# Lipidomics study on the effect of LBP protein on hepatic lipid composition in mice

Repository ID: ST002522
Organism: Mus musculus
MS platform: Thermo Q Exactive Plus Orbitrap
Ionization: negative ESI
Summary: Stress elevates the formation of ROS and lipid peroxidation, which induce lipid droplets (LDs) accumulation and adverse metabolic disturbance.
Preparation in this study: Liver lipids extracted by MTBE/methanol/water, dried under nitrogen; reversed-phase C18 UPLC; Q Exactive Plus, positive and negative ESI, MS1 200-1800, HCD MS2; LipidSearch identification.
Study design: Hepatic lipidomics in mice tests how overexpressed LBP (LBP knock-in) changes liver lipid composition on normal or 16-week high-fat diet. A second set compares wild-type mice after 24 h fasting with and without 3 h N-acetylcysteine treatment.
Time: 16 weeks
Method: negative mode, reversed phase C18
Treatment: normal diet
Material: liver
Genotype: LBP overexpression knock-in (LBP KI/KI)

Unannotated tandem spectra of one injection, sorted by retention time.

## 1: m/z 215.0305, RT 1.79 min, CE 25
very strong (50-100%): 215.0078. weak (0-5%): 214.9583, 215.0465, 215.0557, 215.1257.

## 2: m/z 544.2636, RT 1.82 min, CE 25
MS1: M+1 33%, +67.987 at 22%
very strong (50-100%): 152.9940, 279.2314, 476.2737. strong (20-50%): 457.2340. medium (5-20%): 544.2579. weak (0-5%): 110.9195, 196.0346.

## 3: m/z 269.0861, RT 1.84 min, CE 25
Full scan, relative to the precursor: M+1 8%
very strong (50-100%): 89.0227. weak (0-5%): 113.0227, 119.0330, 132.9767, 156.9285, 168.0417, 179.0531, 200.9519, 200.9700, 225.2213.

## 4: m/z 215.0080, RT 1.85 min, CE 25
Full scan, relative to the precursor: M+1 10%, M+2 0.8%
very strong (50-100%): 215.0079. weak (0-5%): 214.9594, 214.9688, 215.0468, 215.0573, 215.1266.

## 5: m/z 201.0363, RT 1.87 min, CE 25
very strong (50-100%): 89.0227. medium (5-20%): 139.1110, 201.0364. weak (0-5%): 112.9383, 139.0749, 157.0849, 183.0644, 183.1011.

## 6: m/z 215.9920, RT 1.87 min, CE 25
very strong (50-100%): 215.9913. weak (0-5%): 89.0226, 104.0331, 144.0077.

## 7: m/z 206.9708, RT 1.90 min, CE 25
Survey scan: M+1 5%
very strong (50-100%): 162.9810. strong (20-50%): 206.9710. medium (5-20%): 118.9912, 161.0439. weak (0-5%): 121.0275, 138.9996, 163.1112.

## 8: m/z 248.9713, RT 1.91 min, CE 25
very strong (50-100%): 248.9713. strong (20-50%): 112.9839, 180.9106. weak (0-5%): 86.9016, 90.0676, 110.9272, 142.9921, 154.9725, 198.9218, 203.0134.

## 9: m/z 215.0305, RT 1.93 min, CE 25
very strong (50-100%): 215.0078. weak (0-5%): 214.9594, 214.9689, 215.0467, 215.0571, 215.1256.

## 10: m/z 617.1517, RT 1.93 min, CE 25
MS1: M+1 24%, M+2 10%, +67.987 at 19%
very strong (50-100%): 112.9838, 383.1182, 451.1054. strong (20-50%): 111.1119, 139.8225, 262.1423.

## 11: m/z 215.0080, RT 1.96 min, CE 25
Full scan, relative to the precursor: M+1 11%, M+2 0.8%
very strong (50-100%): 215.0079. weak (0-5%): 214.9589, 215.0468, 215.0569, 215.1261.

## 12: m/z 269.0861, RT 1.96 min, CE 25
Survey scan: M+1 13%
very strong (50-100%): 89.0227. weak (0-5%): 101.0228, 156.9280, 179.0531, 200.9506, 200.9692, 225.1829, 225.2209, 226.9457, 251.1611.
